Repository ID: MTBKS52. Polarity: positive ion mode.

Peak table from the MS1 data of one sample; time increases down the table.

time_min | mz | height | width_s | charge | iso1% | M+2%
16.73 | 555.571 | 1.8e1 | 9 | - | - | -
16.73 | 906.750 | 1.7e1 | 8 | - | - | -
16.73 | 407.328 | 1.6e1 | 4 | - | - | -
16.73 | 619.436 | 1.3e1 | 4 | - | - | -
16.74 | 566.558 | 5.4e1 | 8 | - | - | -
16.74 | 591.565 | 3.9e1 | 3 | - | - | -
16.74 | 682.640 | 3.6e1 | 3 | - | - | -
16.74 | 666.665 | 3.5e1 | 5 | - | - | -
16.74 | 577.543 | 3.4e1 | 5 | - | - | -
16.74 | 587.529 | 2.9e1 | 6 | - | - | -
16.74 | 535.499 | 2.4e1 | 12 | - | - | -
16.74 | 505.447 | 1.8e1 | 4 | - | - | -
16.74 | 129.990 | 1.5e1 | 13 | - | - | -
16.74 | 577.405 | 1.4e1 | 4 | - | - | -
16.74 | 105.956 | 1.2e1 | 4 | - | - | -
16.75 | 690.685 | 4.3e1 | 7 | - | - | -
16.75 | 593.573 | 4.2e1 | 6 | - | - | -
16.75 | 678.672 | 4.2e1 | 3 | - | - | -
16.75 | 536.520 | 3.0e1 | 6 | - | - | -
16.75 | 704.686 | 2.7e1 | 3 | - | - | -
16.75 | 103.960 | 2.4e1 | 2 | - | - | -
16.75 | 730.713 | 2.1e1 | 7 | - | - | -
16.76 | 621.608 | 4.9e1 | 11 | - | - | -
16.76 | 672.622 | 3.8e1 | 10 | - | - | -
16.76 | 623.629 | 3.8e1 | 4 | - | - | -
16.76 | 633.602 | 3.5e1 | 4 | - | - | -
16.76 | 549.518 | 3.5e1 | 7 | - | - | -
16.76 | 640.573 | 2.9e1 | 7 | - | - | -
16.76 | 584.617 | 2.3e1 | 2 | - | - | -
16.76 | 532.497 | 1.4e1 | 4 | - | - | -
16.77 | 646.618 | 4.2e1 | 6 | - | - | -
16.77 | 522.504 | 3.1e1 | 7 | - | - | -
16.78 | 566.572 | 5.1e1 | 3 | - | - | -
16.78 | 605.573 | 4.5e1 | 4 | - | - | -
16.78 | 550.537 | 4.1e1 | 12 | - | - | -
16.78 | 660.630 | 3.8e1 | 4 | - | - | -
16.78 | 597.613 | 2.8e1 | 8 | - | - | -
16.78 | 493.453 | 1.4e1 | 4 | - | - | -
16.79 | 579.553 | 4.7e1 | 4 | - | - | -
16.79 | 637.644 | 3.8e1 | 3 | - | - | -
16.79 | 696.656 | 3.6e1 | 4 | - | - | -
16.79 | 691.680 | 3.3e1 | 3 | - | - | -
16.79 | 659.628 | 3.1e1 | 4 | - | - | -
16.79 | 677.659 | 2.9e1 | 6 | - | - | -
16.79 | 627.559 | 2.3e1 | 4 | - | - | -
16.79 | 619.586 | 4.3e1 | 6 | - | - | -
16.79 | 688.670 | 3.8e1 | 12 | - | - | -
16.79 | 635.626 | 3.4e1 | 5 | - | - | -
16.79 | 600.551 | 2.9e1 | 2 | - | - | -
16.79 | 313.239 | 2.9e1 | 7 | - | - | -
16.79 | 500.520 | 1.6e1 | 5 | - | - | -
16.80 | 663.636 | 4.4e1 | 4 | - | - | -
16.80 | 512.520 | 3.0e1 | 12 | - | - | -
16.80 | 718.695 | 2.8e1 | 5 | - | - | -
16.80 | 545.474 | 1.8e1 | 5 | - | - | -
16.81 | 357.261 | 5.0e1 | 6 | - | - | -
16.81 | 631.577 | 4.1e1 | 3 | - | - | -
16.81 | 699.630 | 3.2e1 | 12 | - | - | -
16.81 | 665.662 | 2.8e1 | 7 | - | - | -
16.81 | 489.339 | 2.1e1 | 6 | - | - | -
16.82 | 385.297 | 3.6e1 | 9 | - | - | -
16.82 | 795.612 | 3.1e1 | 7 | - | - | -
16.82 | 601.544 | 3.1e1 | 13 | - | - | -
16.82 | 510.495 | 2.7e1 | 4 | - | - | -
16.82 | 560.509 | 2.3e1 | 3 | - | - | -
16.82 | 129.988 | 2.1e1 | 7 | - | - | -
16.82 | 708.501 | 1.8e1 | 6 | - | - | -
16.82 | 124.090 | 1.4e1 | 7 | - | - | -
16.82 | 105.956 | 1.0e1 | 6 | - | - | -
16.83 | 602.557 | 3.9e1 | 13 | - | - | -
16.83 | 671.616 | 3.8e1 | 5 | - | - | -
16.83 | 520.484 | 3.1e1 | 9 | - | - | -
16.83 | 906.760 | 2.9e1 | 7 | - | - | -
16.83 | 750.525 | 2.8e1 | 13 | - | - | -
16.83 | 399.309 | 2.6e1 | 6 | - | - | -
16.83 | 570.600 | 2.6e1 | 6 | - | - | -
16.83 | 575.401 | 1.9e1 | 5 | - | - | -
16.84 | 538.530 | 5.0e1 | 6 | - | - | -
16.84 | 645.611 | 3.9e1 | 5 | - | - | -
16.84 | 623.634 | 3.5e1 | 4 | - | - | -
16.84 | 614.573 | 3.2e1 | 9 | - | - | -
16.84 | 250.184 | 1.9e1 | 9 | - | - | -
16.84 | 579.566 | 4.6e1 | 6 | - | - | -
16.84 | 525.513 | 2.2e1 | 5 | - | - | -
16.84 | 466.424 | 1.4e1 | 5 | - | - | -
16.84 | 752.509 | 1.0e1 | 5 | - | - | -
16.85 | 554.561 | 4.6e1 | 9 | - | - | -
16.85 | 562.524 | 4.3e1 | 6 | - | - | -
16.85 | 658.623 | 4.0e1 | 9 | - | - | -
16.85 | 647.630 | 4.0e1 | 4 | - | - | -
16.85 | 534.494 | 3.4e1 | 9 | - | - | -
16.85 | 571.483 | 2.7e1 | 5 | - | - | -
16.86 | 617.569 | 4.4e1 | 5 | - | - | -
16.86 | 631.591 | 3.4e1 | 5 | - | - | -
16.86 | 549.516 | 3.3e1 | 5 | - | - | -
16.86 | 615.555 | 3.3e1 | 10 | - | - | -
16.86 | 663.466 | 2.9e1 | 6 | - | - | -
16.86 | 489.346 | 2.3e1 | 3 | - | - | -
16.86 | 705.698 | 2.3e1 | 4 | - | - | -
16.86 | 528.426 | 1.8e1 | 5 | - | - | -
